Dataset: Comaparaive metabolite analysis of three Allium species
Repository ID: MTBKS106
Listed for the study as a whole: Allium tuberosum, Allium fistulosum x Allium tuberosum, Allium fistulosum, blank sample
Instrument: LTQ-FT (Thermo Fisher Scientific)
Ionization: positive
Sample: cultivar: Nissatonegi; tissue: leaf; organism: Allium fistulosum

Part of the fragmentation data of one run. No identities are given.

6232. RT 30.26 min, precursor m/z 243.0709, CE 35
71.0853   7
75.0223   13
117.1258   6
130.0007   16
154.8871   17
159.1179   13
160.8473   10
169.0865   8
177.8634   7
183.0447   27
186.0932   13
187.0135   9
197.1907   11
199.1293   15
200.2578   23
201.1122   8
201.9564   87
204.9170   13
207.1013   9
211.1875   7
214.8992   23
217.8653   7
219.7859   18
222.1603   38
225.1187   100
234.1671   21
234.9957   72
235.8072   63

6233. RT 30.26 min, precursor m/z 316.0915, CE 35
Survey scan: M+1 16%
114.1344   8
178.9923   5
210.0987   20
214.0659   26
221.9267   7
227.0995   7
227.9088   6
248.8538   11
252.0486   10
260.0858   7
260.9916   42
270.2603   22
272.1259   6
273.1209   42
274.9865   85
276.1471   26
278.2588   18
283.1809   9
284.1458   6
286.9616   22
288.1711   47
290.7918   8
292.7017   22
294.1191   10
294.7227   15
297.1550   40
298.2022   100
300.1443   11

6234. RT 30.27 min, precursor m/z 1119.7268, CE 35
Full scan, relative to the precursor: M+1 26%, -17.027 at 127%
631.4489   49
910.5692   26
913.0447   42
972.5659   41
1089.7844   35
1090.6744   74
1117.6572   100

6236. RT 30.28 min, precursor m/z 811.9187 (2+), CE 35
666.1916   8
667.0203   4
680.4351   41
681.4230   5
723.0163   11
728.1701   4
737.0212   100
788.5298   17
793.6905   7
794.4659   4
802.1910   7
994.6518   2
995.5610   3
1065.4749   2
1066.5587   6
1164.5315   6
1165.5469   15
1166.5959   5
1221.6926   3
1222.5515   5
1223.6598   3

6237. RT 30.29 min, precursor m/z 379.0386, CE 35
309.9636   31
310.9429   100

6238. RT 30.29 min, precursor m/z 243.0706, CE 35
83.0566   2
88.0934   4
91.0696   3
132.9397   8
137.0202   5
159.0881   9
163.2081   9
167.1774   2
178.0449   7
180.9399   5
182.9772   2
197.1403   9
199.0283   24
202.0966   10
205.9855   3
207.1919   7
211.1992   14
212.1383   11
215.1934   29
216.2319   3
221.1814   8
225.1438   100
226.2584   9
234.2462   31

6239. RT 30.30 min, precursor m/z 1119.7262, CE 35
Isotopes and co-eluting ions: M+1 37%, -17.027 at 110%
485.2436   65
550.3165   53
629.9641   23
939.2690   22
947.5267   100
1073.2928   55
1101.7982   34

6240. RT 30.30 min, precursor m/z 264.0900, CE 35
180.0186   3
181.0549   2
217.9754   4
222.9610   2
235.8521   3
246.0801   8
247.0107   5
248.9553   100
250.9505   3

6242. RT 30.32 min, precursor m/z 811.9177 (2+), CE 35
308.1305   2
666.3027   16
667.0860   5
679.9792   16
680.6199   46
681.4274   6
723.0164   18
728.1048   7
736.7822   100
737.5283   44
738.4737   2
788.5513   28
789.5193   3
793.4482   3
794.0482   6
802.1646   7
994.3126   2
995.4224   6
1065.4386   5
1066.5339   8
1067.5251   3
1164.5004   7
1165.5447   20
1166.5514   4
1167.6892   2
1221.5891   3
1222.6057   7
1223.5217   4

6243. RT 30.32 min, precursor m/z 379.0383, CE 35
310.0116   32
310.9898   100

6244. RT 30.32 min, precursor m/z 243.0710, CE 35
82.9921   8
104.9840   3
131.1765   7
144.0159   8
144.9690   7
147.0758   4
169.2082   8
175.0282   4
183.1039   25
185.0916   3
186.1461   3
187.2014   13
191.1584   4
197.0726   8
199.1396   27
204.1687   6
207.0050   6
211.0506   9
214.2176   10
214.9373   31
222.0081   27
223.1286   4
225.1756   100
227.0854   13
228.1660   5
234.1710   9
234.9638   47

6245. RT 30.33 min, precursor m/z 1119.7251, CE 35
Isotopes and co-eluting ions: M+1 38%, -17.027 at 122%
416.1698   23
485.4543   28
753.0856   15
941.8300   15
957.6079   19
977.5098   8
1008.6263   35
1103.6945   100
